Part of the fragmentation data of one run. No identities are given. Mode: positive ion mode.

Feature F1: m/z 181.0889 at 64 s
mz,intensity
58.0550,10
68.0378,4
70.0559,67
71.0572,40
72.0690,9
84.0685,11
125.0621,33
127.0422,35
140.0599,14
154.0525,100
154.0904,10
165.0912,13

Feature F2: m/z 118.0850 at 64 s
mz,intensity
51.0159,41
58.0582,100
59.0635,68
62.9718,22
65.0293,46
77.0324,35
90.8905,31
91.0471,75
93.0220,18
93.0433,22
93.0597,69
94.0338,24
94.0551,13
103.0448,70
105.8996,8
116.0475,6

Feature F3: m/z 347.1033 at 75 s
mz,intensity
58.0630,70
96.0544,90
139.0849,56
156.0683,31
161.1049,17
169.0749,41
196.0967,29
201.1007,13
202.0286,39
217.0420,100
238.0666,19
254.0934,25
263.1827,75
302.0815,74
321.1912,28
329.0882,68
330.2204,59

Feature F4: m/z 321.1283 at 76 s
mz,intensity
53.0359,25
81.0348,69
85.0464,37
99.0759,100
123.0650,69
123.1019,4
152.0553,51
181.0934,13
218.0583,40
221.1337,55

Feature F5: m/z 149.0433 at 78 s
mz,intensity
58.0631,12
69.0721,7
73.0468,26
75.0261,5
93.0681,8
95.0706,5
105.0350,8
105.0674,6
107.0849,6
110.0621,5
133.0123,73
134.0082,7
134.0174,6
134.1028,10
135.0132,15
135.0806,5
147.0081,7
149.0457,100

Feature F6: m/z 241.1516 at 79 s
mz,intensity
58.0668,64
71.0490,35
86.0571,19
115.1216,29
120.0759,33
125.1052,59
137.1055,16
143.1142,16
147.0873,17
168.0803,23
169.8709,30
172.0868,56
180.1137,18
198.0656,100
199.0695,34
207.1575,27
214.1139,24
223.0016,17

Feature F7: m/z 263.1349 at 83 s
mz,intensity
58.0656,18
68.0488,22
121.1043,59
131.0322,38
167.0593,100
178.1374,24
180.1495,63
182.0444,27
194.1739,48
195.0994,89
219.1310,46
237.1662,15
246.0881,21
247.1361,32

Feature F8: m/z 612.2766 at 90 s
mz,intensity
140.0667,12
355.1734,7
495.2319,5
548.2832,5
549.2872,3
608.4577,6
609.8809,4
612.2831,100

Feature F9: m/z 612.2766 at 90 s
mz,intensity
125.0371,14
125.0541,36
148.0728,18
163.0798,15
238.0910,13
250.0954,14
394.1924,11
410.2001,14
437.2184,10
465.2375,12
466.2439,15
520.2507,25
521.2546,17
548.2800,100
549.2831,39
549.3052,39
557.2922,12
612.2821,34

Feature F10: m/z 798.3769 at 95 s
mz,intensity
307.0580,1
421.1895,1
517.0536,1
596.3338,1
798.3846,100

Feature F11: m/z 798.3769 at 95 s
mz,intensity
140.0627,1
218.0677,1
463.2331,1
465.2444,1
562.9557,1
597.2891,1
675.3395,1
684.3223,1
697.3118,1
697.3462,1
704.6600,1
710.3349,1
754.3428,1
755.3494,1
755.3843,1
768.2498,1
783.4969,1
798.3826,100

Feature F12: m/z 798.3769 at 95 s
mz,intensity
380.1657,2
452.1918,2
465.2597,3
466.2383,2
519.2523,2
596.2866,4
597.2856,3
597.3152,2
673.2977,3
697.3428,7
698.3326,4
699.3340,2
710.3214,3
736.3259,2
754.3561,16
755.3622,9
756.3577,2
798.3810,100

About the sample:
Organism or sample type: Antarctic bacteria
Instrument: Agilent QTOF
Sample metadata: treatment: sodium nitroprusside (SNP); medium: SCA
Study: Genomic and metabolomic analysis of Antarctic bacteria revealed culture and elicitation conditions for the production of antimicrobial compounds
